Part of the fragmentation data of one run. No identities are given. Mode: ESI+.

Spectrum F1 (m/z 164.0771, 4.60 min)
peakList:
- [164.0773, 31]
- [106.0335, 11]
- [105.0298, 100]

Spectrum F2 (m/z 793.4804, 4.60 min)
peakList:
- [793.4730, 100]
- [791.4952, 12]
- [790.9880, 15]
- [790.4670, 6]
- [291.2325, 2]
- [265.1649, 2]
- [221.1382, 3]
- [177.1106, 6]
- [133.0831, 9]
- [89.0559, 5]

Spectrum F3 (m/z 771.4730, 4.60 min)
peakList:
- [769.4813, 81]
- [768.9803, 100]
- [768.4488, 41]
- [291.2322, 34]
- [265.1663, 18]
- [243.1519, 17]
- [221.1391, 34]
- [177.1112, 43]
- [133.0835, 63]
- [89.0556, 33]

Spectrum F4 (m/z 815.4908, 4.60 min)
peakList:
- [815.4872, 100]
- [813.5063, 12]
- [813.0029, 14]
- [812.4766, 8]
- [291.2318, 3]
- [265.1650, 2]
- [221.1387, 3]
- [177.1098, 4]
- [133.0825, 7]
- [89.0565, 3]

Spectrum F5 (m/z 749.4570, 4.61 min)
peakList:
- [749.4471, 100]
- [747.4708, 12]
- [746.9615, 13]
- [746.4404, 5]
- [291.2317, 4]
- [247.2043, 3]
- [221.1378, 5]
- [177.1110, 8]
- [133.0830, 10]
- [89.0557, 6]

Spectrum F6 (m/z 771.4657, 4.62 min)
peakList:
- [771.4611, 100]
- [769.4827, 13]
- [768.9794, 16]
- [768.4516, 5]
- [291.2346, 4]
- [221.1351, 3]
- [177.1109, 7]
- [166.0878, 3]
- [133.0833, 9]
- [89.0552, 5]

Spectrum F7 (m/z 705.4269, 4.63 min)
peakList:
- [705.4215, 89]
- [703.4437, 10]
- [702.9399, 12]
- [366.1400, 19]
- [365.1365, 100]
- [221.1378, 4]
- [177.1114, 5]
- [133.0837, 7]
- [89.0550, 4]

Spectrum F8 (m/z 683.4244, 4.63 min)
peakList:
- [681.4301, 71]
- [680.9282, 98]
- [680.3990, 29]
- [291.2328, 41]
- [247.2044, 27]
- [221.1386, 42]
- [199.1252, 28]
- [177.1109, 68]
- [133.0827, 100]
- [89.0548, 41]

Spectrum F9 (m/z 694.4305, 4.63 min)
peakList:
- [694.4313, 45]
- [691.8986, 29]
- [691.3945, 50]
- [291.2333, 50]
- [210.1167, 45]
- [188.1013, 29]
- [177.1107, 48]
- [166.0882, 42]
- [133.0836, 100]
- [89.0562, 59]

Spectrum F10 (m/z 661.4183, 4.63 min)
peakList:
- [659.4171, 60]
- [658.9128, 99]
- [658.3860, 32]
- [365.1346, 31]
- [291.2326, 42]
- [221.1374, 55]
- [199.1242, 45]
- [177.1117, 97]
- [133.0835, 100]
- [89.0553, 60]

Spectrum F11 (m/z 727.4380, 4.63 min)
peakList:
- [727.4345, 100]
- [725.4577, 12]
- [724.9534, 14]
- [724.4250, 2]
- [694.9308, 2]
- [291.2336, 4]
- [221.1377, 2]
- [177.1107, 6]
- [133.0830, 8]
- [89.0559, 4]

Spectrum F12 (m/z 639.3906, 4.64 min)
peakList:
- [639.3828, 100]
- [637.4041, 6]
- [636.9009, 8]
- [636.3729, 3]
- [291.2317, 3]
- [243.1517, 2]
- [221.1388, 4]
- [177.1112, 5]
- [133.0837, 6]
- [89.0555, 4]

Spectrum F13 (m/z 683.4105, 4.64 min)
peakList:
- [683.4086, 100]
- [681.4326, 7]
- [680.9297, 10]
- [680.4019, 2]
- [291.2323, 4]
- [247.2052, 2]
- [221.1394, 3]
- [177.1114, 5]
- [133.0838, 6]
- [89.0552, 3]

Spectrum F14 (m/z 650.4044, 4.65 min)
peakList:
- [647.8701, 41]
- [647.3709, 75]
- [291.2313, 48]
- [232.1293, 37]
- [210.1153, 43]
- [188.1029, 42]
- [177.1109, 51]
- [166.0887, 40]
- [133.0833, 100]
- [89.0548, 63]

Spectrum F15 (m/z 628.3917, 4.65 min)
peakList:
- [625.3562, 54]
- [333.2171, 50]
- [291.2321, 58]
- [232.1295, 46]
- [210.1156, 58]
- [188.1025, 50]
- [177.1109, 64]
- [166.0894, 57]
- [133.0840, 100]
- [89.0561, 87]

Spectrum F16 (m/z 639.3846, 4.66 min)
peakList:
- [639.3823, 100]
- [637.4049, 5]
- [636.9025, 7]
- [636.3756, 2]
- [291.2339, 2]
- [221.1380, 2]
- [199.1244, 2]
- [177.1111, 5]
- [133.0831, 6]
- [89.0553, 3]

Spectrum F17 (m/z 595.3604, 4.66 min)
peakList:
- [595.3564, 100]
- [593.3770, 5]
- [592.8723, 5]
- [592.3457, 3]
- [291.2318, 3]
- [221.1397, 3]
- [199.1235, 2]
- [177.1111, 5]
- [133.0830, 6]
- [89.0555, 4]

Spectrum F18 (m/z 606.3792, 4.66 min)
peakList:
- [603.3486, 76]
- [311.2007, 42]
- [291.2313, 63]
- [254.1431, 51]
- [210.1163, 58]
- [177.1113, 48]
- [166.0885, 72]
- [144.0755, 43]
- [133.0837, 100]
- [89.0555, 48]

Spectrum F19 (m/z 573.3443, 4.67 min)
peakList:
- [573.3436, 100]
- [571.3657, 4]
- [570.8596, 5]
- [570.3333, 4]
- [562.3520, 2]
- [291.2323, 3]
- [221.1374, 3]
- [177.1112, 6]
- [133.0830, 6]
- [89.0553, 3]

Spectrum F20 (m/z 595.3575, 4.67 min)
peakList:
- [595.3566, 100]
- [593.3788, 5]
- [592.8736, 5]
- [592.3478, 3]
- [291.2326, 2]
- [247.2040, 2]
- [199.1245, 2]
- [177.1113, 5]
- [133.0830, 6]
- [89.0555, 3]

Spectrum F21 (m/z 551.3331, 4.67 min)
peakList:
- [551.3298, 100]
- [549.3561, 3]
- [548.8198, 2]
- [548.3212, 2]
- [291.2308, 2]
- [221.1385, 3]
- [199.1233, 2]
- [177.1113, 3]
- [133.0833, 5]
- [89.0552, 4]

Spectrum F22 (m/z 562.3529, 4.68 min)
peakList:
- [559.3237, 49]
- [291.2324, 56]
- [247.2067, 50]
- [210.1165, 63]
- [188.1023, 68]
- [177.1108, 85]
- [166.0897, 68]
- [144.0732, 52]
- [133.0834, 100]
- [89.0558, 90]

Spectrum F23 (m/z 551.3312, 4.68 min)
peakList:
- [551.3301, 100]
- [549.3460, 4]
- [548.3210, 4]
- [291.2352, 2]
- [243.1498, 2]
- [221.1415, 3]
- [177.1109, 6]
- [155.0973, 2]
- [133.0839, 7]
- [89.0550, 5]

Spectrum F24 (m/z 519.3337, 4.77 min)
peakList:
- [519.3312, 44]
- [517.3717, 100]

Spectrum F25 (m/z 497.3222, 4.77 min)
peakList:
- [497.3200, 100]
- [495.3880, 2]
- [494.8156, 2]
- [494.3101, 3]
- [486.3299, 2]
- [221.1391, 3]
- [177.1112, 7]
- [155.0974, 2]
- [133.0833, 9]
- [89.0546, 8]

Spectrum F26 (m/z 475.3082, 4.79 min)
peakList:
- [475.3066, 67]
- [473.3456, 100]

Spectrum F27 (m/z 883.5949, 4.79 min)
peakList:
- [883.5952, 100]
- [881.5236, 1]
- [881.4719, 1]
- [880.6441, 1]
- [879.6573, 2]
- [133.0844, 1]

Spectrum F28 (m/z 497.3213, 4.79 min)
peakList:
- [497.3196, 100]
- [495.3888, 2]
- [494.8145, 2]
- [327.2012, 3]
- [243.1476, 2]
- [221.1364, 2]
- [177.1117, 3]
- [133.0825, 8]
- [89.0553, 5]
- [85.0970, 2]

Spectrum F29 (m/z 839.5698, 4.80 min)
peakList:
- [839.5681, 100]
- [836.6202, 1]
- [835.6193, 1]

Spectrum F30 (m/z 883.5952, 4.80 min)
peakList:
- [883.5950, 100]
- [880.6318, 1]
- [879.6406, 2]
- [133.0841, 1]

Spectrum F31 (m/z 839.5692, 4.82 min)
peakList:
- [839.5699, 100]
- [836.6245, 1]
- [835.6175, 2]

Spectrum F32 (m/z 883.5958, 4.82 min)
peakList:
- [883.5952, 100]
- [881.6356, 1]
- [880.6552, 1]
- [879.6395, 2]
- [862.6126, 1]

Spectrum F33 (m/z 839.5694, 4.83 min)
peakList:
- [839.5685, 100]
- [837.5616, 1]
- [836.6263, 1]
- [835.6171, 2]

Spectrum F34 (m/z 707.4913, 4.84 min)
peakList:
- [707.4915, 100]
- [704.5383, 1]

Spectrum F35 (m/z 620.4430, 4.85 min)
peakList:
- [620.4428, 100]
- [558.0173, 2]
- [540.0041, 5]
- [477.9868, 2]

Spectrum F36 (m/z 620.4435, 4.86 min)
peakList:
- [620.4425, 100]
- [540.0059, 4]

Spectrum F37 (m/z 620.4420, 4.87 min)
peakList:
- [620.4424, 100]
- [540.0065, 3]

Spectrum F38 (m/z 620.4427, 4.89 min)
peakList:
- [620.4430, 100]
- [540.0056, 3]

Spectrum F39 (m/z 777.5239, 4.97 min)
peakList:
- [447.2402, 4]
- [446.2364, 21]
- [445.2337, 100]
- [356.2867, 19]
- [355.2823, 77]

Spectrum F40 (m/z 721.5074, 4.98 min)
peakList:
- [721.5078, 100]
- [719.4366, 3]
- [718.4694, 1]
- [700.4550, 1]
- [679.1900, 1]
- [527.2330, 1]
- [355.2852, 1]
- [311.2673, 1]
- [283.0288, 1]
- [275.1998, 1]

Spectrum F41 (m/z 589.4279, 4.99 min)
peakList:
- [589.4293, 100]
- [587.3904, 3]
- [586.3218, 1]
- [569.4359, 1]
- [461.4240, 1]
- [411.3587, 1]
- [409.3475, 2]
- [350.1964, 1]
- [163.0796, 1]
- [147.1158, 1]

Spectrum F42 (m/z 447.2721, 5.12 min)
peakList:
- [447.2692, 100]
- [445.3363, 26]
- [445.3047, 28]
- [445.2338, 28]
- [444.3354, 25]
- [429.3388, 11]
- [429.3163, 8]
- [299.1494, 7]
- [277.2083, 7]
- [255.2382, 14]

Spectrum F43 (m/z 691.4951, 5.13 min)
peakList:
- [691.4969, 100]
- [689.4739, 7]
- [689.4274, 8]
- [688.4754, 5]
- [688.3925, 3]
- [455.2808, 3]
- [452.2671, 5]
- [451.2629, 13]
- [337.1050, 4]
- [275.2050, 4]

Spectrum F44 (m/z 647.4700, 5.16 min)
peakList:
- [647.4693, 100]
- [645.4469, 6]
- [644.9587, 4]
- [644.4281, 2]
- [395.3656, 2]
- [365.1419, 2]
- [338.1110, 2]
- [337.1054, 13]
- [186.1244, 1]
- [175.1519, 1]

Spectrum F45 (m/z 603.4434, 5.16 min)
peakList:
- [603.4415, 100]
- [601.4686, 5]
- [601.4207, 8]
- [600.4093, 3]
- [600.3630, 2]
- [386.2590, 2]
- [373.1684, 2]
- [365.1354, 8]
- [247.1279, 2]
- [233.0820, 2]

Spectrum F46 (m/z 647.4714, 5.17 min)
peakList:
- [647.4719, 100]
- [645.4463, 3]
- [644.5370, 2]
- [644.4672, 2]
- [644.4018, 2]
- [534.3198, 2]
- [337.1059, 20]
- [238.9371, 2]
- [223.1671, 2]
- [144.0824, 2]

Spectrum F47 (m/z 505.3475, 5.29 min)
peakList:
- [505.3504, 100]
- [503.3799, 5]
- [503.3301, 9]
- [502.3774, 12]
- [408.2038, 2]
- [338.2417, 2]
- [283.0307, 2]
- [279.2195, 2]
- [275.1942, 2]
- [95.0824, 2]

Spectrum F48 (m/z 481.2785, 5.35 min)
peakList:
- [481.2765, 50]
- [479.3358, 27]
- [479.2621, 100]
- [461.3569, 8]
- [443.3164, 10]
- [425.3365, 10]
- [423.1981, 11]
- [207.0979, 35]
- [167.0664, 9]
- [133.0900, 11]

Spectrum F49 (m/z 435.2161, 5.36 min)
peakList:
- [435.2184, 100]
- [433.2622, 17]
- [418.3429, 12]
- [417.3339, 10]
- [337.1613, 14]
- [263.1759, 11]
- [233.1581, 10]
- [215.1857, 10]
- [209.1136, 12]
- [121.0996, 12]

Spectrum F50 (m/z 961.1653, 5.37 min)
peakList:
- [961.1615, 100]
- [959.6494, 4]
- [958.7391, 5]
- [958.6807, 12]
- [957.6557, 9]
- [956.6482, 4]
- [737.5046, 4]
- [617.3058, 10]
- [515.3721, 3]
- [480.3287, 4]

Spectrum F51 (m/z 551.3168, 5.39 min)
peakList:
- [551.3218, 100]
- [549.3788, 6]
- [549.3006, 2]
- [548.3597, 3]
- [509.3269, 2]
- [495.2589, 4]
- [491.3125, 2]
- [477.2495, 6]
- [449.2518, 3]
- [142.9344, 3]

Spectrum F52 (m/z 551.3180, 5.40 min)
peakList:
- [551.3201, 100]
- [549.4340, 1]
- [549.3690, 2]
- [549.3097, 7]
- [548.4025, 1]
- [495.2596, 1]
- [477.2473, 2]
- [451.2616, 1]
- [449.2505, 3]
- [283.2585, 1]

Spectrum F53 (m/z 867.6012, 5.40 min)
peakList:
- [867.6031, 100]
- [865.6491, 7]
- [864.6570, 7]
- [864.5988, 7]
- [864.0167, 8]
- [863.6025, 11]
- [863.5499, 9]
- [552.3259, 45]
- [551.3198, 81]
- [449.2430, 7]

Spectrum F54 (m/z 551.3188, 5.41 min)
peakList:
- [551.3201, 100]
- [549.3859, 3]
- [549.3048, 16]
- [478.2478, 2]
- [477.2766, 1]
- [477.2407, 5]
- [449.2524, 3]
- [371.0982, 1]
- [170.0319, 1]
- [142.9337, 2]

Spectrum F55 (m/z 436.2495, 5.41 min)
peakList:
- [434.3072, 7]
- [418.3529, 15]
- [397.3465, 7]
- [299.1125, 23]
- [298.1071, 89]
- [281.1033, 16]
- [280.0990, 100]
- [206.0602, 8]
- [163.1435, 6]
- [83.0809, 6]

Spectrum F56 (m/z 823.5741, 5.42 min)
peakList:
- [823.5734, 100]
- [821.5413, 6]
- [821.4838, 4]
- [820.6616, 4]
- [820.5273, 6]
- [819.9332, 3]
- [819.5445, 8]
- [819.4781, 9]
- [640.4550, 3]
- [269.1682, 3]

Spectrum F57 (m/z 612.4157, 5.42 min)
peakList:
- [612.4154, 100]
- [610.3261, 8]
- [609.5169, 5]
- [609.4448, 8]
- [609.3174, 8]
- [443.2141, 5]
- [393.3580, 5]
- [224.0695, 6]
- [189.1627, 5]
- [175.1408, 9]

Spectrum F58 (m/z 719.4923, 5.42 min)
peakList:
- [719.4849, 100]
- [717.4917, 55]
- [717.4442, 51]
- [716.9599, 50]
- [716.4720, 46]
- [716.4315, 24]
- [715.4915, 14]
- [715.4395, 14]
- [679.4517, 15]
- [255.2377, 16]

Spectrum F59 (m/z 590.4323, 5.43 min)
peakList:
- [588.3967, 25]
- [587.4656, 26]
- [587.4158, 55]
- [291.2169, 25]
- [233.1767, 22]
- [175.1322, 100]
- [166.1253, 26]
- [137.1025, 23]
- [117.0879, 85]
- [108.0824, 92]

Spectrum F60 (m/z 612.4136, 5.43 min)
peakList:
- [612.4139, 100]
- [610.5837, 5]
- [609.5198, 6]
- [609.4517, 8]
- [609.3986, 9]
- [537.3073, 8]
- [355.0657, 6]
- [283.2646, 14]
- [281.2201, 6]
- [157.1264, 5]

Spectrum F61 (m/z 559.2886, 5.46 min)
peakList:
- [559.2905, 100]
- [557.3798, 6]
- [557.3418, 4]
- [556.4033, 5]
- [516.2454, 4]
- [391.2753, 4]
- [279.2296, 4]
- [267.1593, 9]
- [265.0962, 4]
- [207.1333, 9]

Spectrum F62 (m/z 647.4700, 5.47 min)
peakList:
- [647.4702, 100]
- [645.4255, 4]
- [644.5135, 2]
- [644.4534, 2]
- [338.1088, 3]
- [337.1061, 18]
- [233.1718, 3]
- [137.1033, 2]
- [117.0870, 4]
- [108.0834, 4]

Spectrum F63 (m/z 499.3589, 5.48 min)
peakList:
- [499.3625, 100]
- [497.4261, 3]
- [497.3577, 16]
- [483.3548, 4]
- [479.3643, 2]
- [317.1982, 2]
- [283.1796, 2]
- [261.2090, 2]
- [250.2333, 3]
- [201.1305, 2]

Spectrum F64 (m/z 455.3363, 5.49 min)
peakList:
- [453.3363, 57]
- [453.1973, 20]
- [452.3282, 19]
- [440.3617, 26]
- [439.3372, 18]
- [437.3398, 100]
- [427.3525, 20]
- [259.2515, 17]
- [228.1783, 19]
- [191.1800, 18]

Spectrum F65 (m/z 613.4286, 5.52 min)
peakList:
- [613.4253, 100]
- [611.9151, 3]
- [611.4758, 3]
- [611.4039, 8]
- [611.3309, 4]
- [610.3368, 3]
- [371.1020, 5]
- [311.2957, 3]
- [263.2384, 3]
- [125.0962, 3]

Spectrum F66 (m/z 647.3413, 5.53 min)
peakList:
- [647.3401, 100]
- [645.4200, 8]
- [644.4805, 9]
- [391.3134, 4]
- [337.1006, 20]
- [175.1303, 11]
- [157.1214, 5]
- [137.1046, 5]
- [117.0868, 9]
- [99.0763, 4]

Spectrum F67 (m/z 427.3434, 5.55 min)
peakList:
- [427.3438, 100]
- [425.3766, 26]
- [425.3400, 26]
- [425.2145, 5]
- [409.3486, 6]
- [409.3051, 5]
- [217.1949, 5]
- [203.1756, 7]
- [133.0998, 6]
- [81.0676, 7]

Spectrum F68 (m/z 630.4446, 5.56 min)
peakList:
- [627.4131, 43]
- [425.3748, 53]
- [389.2505, 49]
- [233.1762, 86]
- [215.1444, 69]
- [186.1225, 99]
- [175.1307, 100]
- [157.1010, 56]
- [117.0881, 96]
- [81.0258, 44]

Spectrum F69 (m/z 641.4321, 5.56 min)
peakList:
- [641.4342, 100]
- [639.5225, 19]
- [639.4744, 8]
- [467.3051, 7]
- [337.1017, 9]
- [325.1961, 13]
- [157.1208, 7]
- [137.1054, 5]
- [117.0909, 6]
- [108.0841, 6]

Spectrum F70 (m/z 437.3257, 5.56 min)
peakList:
- [437.3294, 100]
- [435.3080, 12]
- [435.2528, 15]
- [418.3384, 17]
- [311.2704, 11]
- [267.2820, 12]
- [195.1382, 11]
- [189.1646, 15]
- [189.1139, 11]
- [159.1170, 14]

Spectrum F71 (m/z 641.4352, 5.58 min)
peakList:
- [641.4347, 100]
- [639.5221, 24]
- [639.4738, 10]
- [638.4984, 8]
- [638.4450, 11]
- [447.3052, 6]
- [337.1056, 8]
- [175.1301, 8]
- [117.0855, 7]
- [108.0834, 11]

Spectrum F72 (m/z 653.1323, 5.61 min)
peakList:
- [649.4468, 9]
- [448.2975, 8]
- [338.1076, 21]
- [337.1056, 100]
- [233.1774, 16]
- [215.1479, 12]
- [175.1349, 10]
- [166.1253, 10]
- [137.1079, 9]
- [115.0736, 11]

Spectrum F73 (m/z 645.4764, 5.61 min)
peakList:
- [643.4537, 100]
- [642.9443, 32]
- [642.4385, 49]
- [641.9329, 33]
- [233.1763, 30]
- [175.1318, 58]
- [137.1042, 43]
- [117.0869, 48]
- [108.0834, 58]
- [87.0386, 20]

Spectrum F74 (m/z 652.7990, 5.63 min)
peakList:
- [338.1077, 17]
- [337.1035, 100]
- [278.9908, 12]
- [233.1741, 17]
- [176.1329, 9]
- [175.1322, 16]
- [166.1264, 13]
- [137.1040, 15]
- [117.0876, 23]
- [108.0843, 12]

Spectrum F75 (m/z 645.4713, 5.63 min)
peakList:
- [643.4689, 57]
- [643.4520, 57]
- [643.3566, 33]
- [233.1750, 22]
- [175.1324, 69]
- [166.1280, 27]
- [137.1037, 44]
- [117.0872, 100]
- [108.0821, 70]
- [99.0787, 21]

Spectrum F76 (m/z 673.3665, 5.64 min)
peakList:
- [673.3650, 100]
- [671.4641, 41]
- [670.9521, 52]
- [670.5265, 17]
- [670.4563, 76]
- [446.2701, 7]
- [407.2017, 19]
- [393.1982, 7]
- [365.1391, 8]
- [188.1074, 7]

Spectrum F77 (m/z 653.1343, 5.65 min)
peakList:
- [447.2905, 17]
- [338.1098, 26]
- [337.1056, 100]
- [278.9907, 24]
- [233.1729, 22]
- [195.1473, 19]
- [175.1326, 18]
- [166.1297, 22]
- [117.0879, 20]
- [108.0829, 24]

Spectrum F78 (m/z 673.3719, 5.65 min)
peakList:
- [673.3672, 97]
- [671.5198, 17]
- [671.4586, 49]
- [670.9578, 74]
- [670.5452, 7]
- [670.4570, 100]
- [670.3814, 7]
- [407.2231, 9]
- [261.1351, 7]
- [117.0874, 10]

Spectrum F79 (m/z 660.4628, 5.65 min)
peakList:
- [658.4869, 59]
- [657.7674, 69]
- [657.5042, 70]
- [657.4420, 72]
- [389.2521, 75]
- [351.2252, 58]
- [247.8288, 63]
- [215.1429, 62]
- [185.1156, 66]
- [175.1323, 100]

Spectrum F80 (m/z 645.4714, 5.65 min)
peakList:
- [643.4639, 47]
- [233.1741, 54]
- [175.1322, 100]
- [166.1253, 68]
- [157.1211, 31]
- [137.1044, 46]
- [117.0885, 92]
- [115.0715, 45]
- [108.0829, 50]
- [87.0391, 30]

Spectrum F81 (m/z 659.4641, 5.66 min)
peakList:
- [657.4831, 64]
- [657.4333, 46]
- [447.2948, 60]
- [438.2869, 49]
- [273.1856, 43]
- [244.1630, 44]
- [215.1470, 53]
- [186.1214, 100]
- [175.1316, 51]
- [157.1009, 53]

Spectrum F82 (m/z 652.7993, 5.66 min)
peakList:
- [338.1081, 15]
- [337.1039, 100]
- [233.1731, 17]
- [215.1470, 24]
- [186.1266, 13]
- [175.1322, 22]
- [166.1273, 19]
- [137.1052, 15]
- [117.0876, 24]
- [108.0834, 28]

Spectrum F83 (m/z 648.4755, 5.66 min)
peakList:
- [337.1041, 83]
- [291.2165, 18]
- [233.1734, 54]
- [195.1484, 20]
- [175.1312, 83]
- [166.1266, 26]
- [137.1026, 33]
- [117.0877, 100]
- [115.0721, 25]
- [108.0823, 59]

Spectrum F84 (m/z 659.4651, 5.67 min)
peakList:
- [657.4876, 27]
- [657.4405, 33]
- [389.2487, 34]
- [244.1652, 26]
- [233.1761, 46]
- [215.1444, 28]
- [186.1233, 100]
- [175.1340, 39]
- [117.0874, 73]
- [81.0267, 28]

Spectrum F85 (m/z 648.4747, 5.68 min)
peakList:
- [337.1060, 83]
- [233.1730, 49]
- [204.1571, 25]
- [175.1303, 89]
- [166.1268, 25]
- [157.1227, 23]
- [137.1048, 36]
- [117.0874, 100]
- [108.0830, 59]
- [99.0770, 33]

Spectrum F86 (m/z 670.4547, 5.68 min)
peakList:
- [670.4560, 100]
- [668.7853, 4]
- [668.4639, 11]
- [668.1298, 21]
- [667.7864, 36]
- [667.5392, 4]
- [667.4537, 45]
- [365.1366, 4]
- [186.1239, 4]
- [175.1308, 5]

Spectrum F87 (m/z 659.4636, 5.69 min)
peakList:
- [657.4763, 73]
- [525.3505, 52]
- [496.3354, 68]
- [438.2914, 73]
- [273.1884, 76]
- [215.1429, 64]
- [186.1235, 97]
- [175.1278, 100]
- [157.0993, 54]
- [117.0879, 96]

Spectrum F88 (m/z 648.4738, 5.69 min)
peakList:
- [337.1068, 57]
- [233.1751, 54]
- [204.1533, 20]
- [175.1315, 76]
- [166.1270, 44]
- [137.1043, 81]
- [117.0874, 100]
- [115.0722, 44]
- [108.0830, 74]
- [99.0773, 19]

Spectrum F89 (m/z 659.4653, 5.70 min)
peakList:
- [657.4550, 63]
- [505.3367, 60]
- [447.2930, 61]
- [409.2658, 59]
- [244.1686, 92]
- [233.1729, 61]
- [215.1447, 87]
- [186.1235, 100]
- [185.1145, 55]
- [117.0885, 100]

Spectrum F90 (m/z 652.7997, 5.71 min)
peakList:
- [338.1116, 15]
- [337.1052, 100]
- [233.1771, 14]
- [215.1478, 25]
- [195.8076, 14]
- [175.1313, 35]
- [137.1047, 24]
- [117.0884, 56]
- [115.0716, 16]
- [108.0817, 20]

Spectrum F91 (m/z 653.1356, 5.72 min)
peakList:
- [337.1057, 100]
- [233.1753, 15]
- [215.1458, 16]
- [186.1242, 18]
- [175.1312, 24]
- [166.1260, 23]
- [137.1045, 16]
- [117.0883, 29]
- [108.0828, 28]
- [99.0757, 16]

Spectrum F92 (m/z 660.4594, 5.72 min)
peakList:
- [657.7616, 61]
- [657.4469, 67]
- [505.3343, 53]
- [447.2930, 91]
- [233.1766, 54]
- [186.1218, 82]
- [185.1133, 100]
- [117.0885, 94]
- [99.0756, 94]
- [81.0265, 63]

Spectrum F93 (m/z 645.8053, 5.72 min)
peakList:
- [643.4696, 24]
- [233.1730, 50]
- [175.1313, 78]
- [166.1270, 37]
- [137.1038, 54]
- [117.0882, 100]
- [115.0721, 45]
- [108.0817, 96]
- [99.0765, 23]
- [87.0392, 28]

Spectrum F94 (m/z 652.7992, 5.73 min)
peakList:
- [337.1059, 100]
- [233.1731, 27]
- [215.1492, 38]
- [195.8026, 26]
- [175.1319, 43]
- [166.1258, 30]
- [137.1052, 37]
- [117.0882, 55]
- [108.0832, 50]
- [99.0776, 24]

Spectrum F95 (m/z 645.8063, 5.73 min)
peakList:
- [233.1730, 62]
- [175.1323, 81]
- [166.1249, 37]
- [157.1204, 22]
- [137.1059, 34]
- [117.0884, 100]
- [115.0726, 39]
- [108.0815, 65]
- [99.0767, 22]
- [87.0394, 32]

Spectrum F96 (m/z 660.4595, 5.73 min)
peakList:
- [657.4884, 100]
- [467.3096, 76]
- [409.2685, 76]
- [389.2509, 55]
- [380.2513, 61]
- [186.1231, 72]
- [185.1113, 47]
- [175.1313, 62]
- [117.0877, 70]
- [115.0719, 52]

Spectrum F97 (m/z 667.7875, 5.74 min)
peakList:
- [667.7929, 100]
- [665.5302, 23]
- [365.1312, 8]
- [311.3009, 6]
- [306.2076, 4]
- [273.1868, 6]
- [233.1755, 7]
- [175.1304, 7]
- [137.1035, 5]
- [117.0865, 7]

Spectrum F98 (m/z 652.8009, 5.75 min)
peakList:
- [505.3380, 29]
- [337.1048, 100]
- [217.1042, 40]
- [195.1488, 35]
- [186.1215, 30]
- [175.1306, 54]
- [166.1264, 52]
- [137.1047, 32]
- [117.0877, 41]
- [108.0831, 64]

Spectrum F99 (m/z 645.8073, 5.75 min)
peakList:
- [291.2157, 21]
- [233.1758, 38]
- [175.1324, 74]
- [166.1263, 22]
- [157.1208, 29]
- [137.1049, 25]
- [117.0876, 100]
- [115.0723, 41]
- [108.0829, 77]
- [87.0393, 25]

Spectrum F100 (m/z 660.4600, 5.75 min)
peakList:
- [657.4575, 69]
- [496.3259, 61]
- [467.3064, 69]
- [447.2982, 63]
- [438.2883, 78]
- [409.7663, 56]
- [409.2653, 62]
- [380.2452, 99]
- [215.1421, 58]
- [117.0869, 100]

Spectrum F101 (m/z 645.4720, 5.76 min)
peakList:
- [233.1746, 49]
- [175.1311, 69]
- [166.1250, 20]
- [157.1190, 23]
- [137.1042, 43]
- [117.0877, 100]
- [115.0723, 34]
- [108.0824, 66]
- [99.0761, 20]
- [87.0398, 24]

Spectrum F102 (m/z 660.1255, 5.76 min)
peakList:
- [657.4865, 80]
- [657.4404, 64]
- [467.8133, 57]
- [438.2914, 100]
- [409.2670, 62]
- [273.1855, 67]
- [267.1788, 67]
- [233.1751, 57]
- [186.1221, 66]
- [175.1334, 57]

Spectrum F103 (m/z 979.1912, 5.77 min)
peakList:
- [975.6597, 100]
- [975.1614, 93]
- [795.5377, 90]
- [737.4968, 95]
- [679.4564, 84]
- [331.2299, 77]
- [302.2121, 77]
- [244.1653, 85]
- [186.1244, 71]
- [117.0889, 97]

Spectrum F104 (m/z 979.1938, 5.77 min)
peakList:
- [975.1619, 68]
- [795.5417, 64]
- [737.5016, 56]
- [679.4582, 57]
- [273.1870, 72]
- [244.1664, 74]
- [215.1448, 66]
- [175.1321, 74]
- [157.1185, 59]
- [117.0877, 100]

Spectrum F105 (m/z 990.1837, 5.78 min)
peakList:
- [990.1848, 100]
- [988.6786, 6]
- [988.1981, 4]
- [987.7111, 3]
- [987.6069, 1]
- [987.2035, 5]
- [853.5903, 2]
- [447.2922, 2]
- [175.1337, 1]
- [115.0698, 1]

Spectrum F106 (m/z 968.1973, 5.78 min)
peakList:
- [291.2141, 74]
- [262.1976, 42]
- [233.1742, 89]
- [204.1523, 25]
- [175.1313, 100]
- [137.1057, 43]
- [117.0869, 59]
- [115.0720, 34]
- [101.0939, 35]
- [99.0769, 21]

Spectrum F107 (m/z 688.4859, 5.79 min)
peakList:
- [686.4468, 35]
- [447.2904, 53]
- [281.2456, 30]
- [273.1857, 42]
- [244.1637, 63]
- [233.1740, 48]
- [186.1221, 92]
- [175.1314, 66]
- [157.1015, 43]
- [117.0883, 100]

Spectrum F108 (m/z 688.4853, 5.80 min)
peakList:
- [686.4545, 48]
- [505.3349, 63]
- [447.2906, 47]
- [273.1831, 58]
- [244.1635, 52]
- [215.1460, 58]
- [186.1227, 100]
- [175.1327, 49]
- [157.1024, 67]
- [117.0895, 93]

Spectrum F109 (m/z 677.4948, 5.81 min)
peakList:
- [365.1379, 100]
- [337.1058, 75]
- [233.1735, 66]
- [204.1520, 34]
- [175.1313, 94]
- [166.1281, 37]
- [137.1042, 44]
- [117.0877, 74]
- [115.0748, 27]
- [108.0819, 57]

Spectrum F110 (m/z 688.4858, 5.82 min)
peakList:
- [686.9557, 37]
- [686.4487, 56]
- [505.3338, 34]
- [447.2920, 40]
- [273.1866, 49]
- [244.1658, 46]
- [233.1728, 41]
- [215.1426, 51]
- [186.1232, 100]
- [117.0882, 49]

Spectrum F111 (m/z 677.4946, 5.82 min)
peakList:
- [365.1355, 100]
- [337.1011, 38]
- [291.2182, 25]
- [233.1749, 69]
- [204.1527, 29]
- [175.1311, 55]
- [166.1259, 25]
- [137.1056, 52]
- [117.0878, 57]
- [108.0816, 47]

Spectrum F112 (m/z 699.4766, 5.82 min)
peakList:
- [699.4756, 100]
- [697.5585, 24]
- [697.0101, 2]
- [563.3684, 3]
- [244.1691, 2]
- [233.1781, 1]
- [215.1420, 2]
- [199.1219, 1]
- [186.1228, 3]
- [157.1019, 3]

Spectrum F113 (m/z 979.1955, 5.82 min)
peakList:
- [853.5820, 66]
- [679.4536, 82]
- [621.4188, 70]
- [447.2949, 69]
- [273.1874, 100]
- [244.1657, 64]
- [233.1780, 73]
- [215.1434, 94]
- [186.1235, 75]
- [175.1313, 75]

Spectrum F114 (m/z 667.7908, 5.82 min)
peakList:
- [667.7870, 100]
- [665.5283, 19]
- [665.4614, 6]
- [665.3829, 4]
- [664.9420, 11]
- [664.4399, 13]
- [233.1706, 6]
- [175.1328, 10]
- [117.0860, 5]
- [108.0863, 5]

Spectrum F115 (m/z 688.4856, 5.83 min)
peakList:
- [505.3349, 54]
- [447.2944, 56]
- [244.1678, 53]
- [215.1432, 100]
- [186.1238, 89]
- [185.1155, 53]
- [175.1325, 61]
- [157.1001, 47]
- [117.0872, 64]
- [115.0736, 54]

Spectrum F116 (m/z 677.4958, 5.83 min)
peakList:
- [675.4828, 23]
- [365.1355, 100]
- [337.1040, 67]
- [233.1741, 58]
- [204.1502, 25]
- [175.1323, 59]
- [166.1270, 31]
- [117.0882, 43]
- [115.0708, 25]
- [108.0819, 28]

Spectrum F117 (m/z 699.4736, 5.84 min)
peakList:
- [699.4763, 100]
- [697.9231, 2]
- [697.5618, 28]
- [697.4570, 5]
- [697.0081, 4]
- [696.4857, 2]
- [695.5547, 2]
- [621.4102, 2]
- [281.2401, 2]
- [215.1476, 2]

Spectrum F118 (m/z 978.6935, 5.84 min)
peakList:
- [795.5412, 71]
- [737.5005, 56]
- [447.2940, 71]
- [302.2109, 88]
- [273.1870, 100]
- [244.1655, 82]
- [233.1748, 72]
- [215.1456, 65]
- [175.1310, 66]
- [117.0880, 83]

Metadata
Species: Homo sapiens
Instrument: maXis
Material: skin
Clinical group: healthy
Dataset: DrugMetabolism
Tags: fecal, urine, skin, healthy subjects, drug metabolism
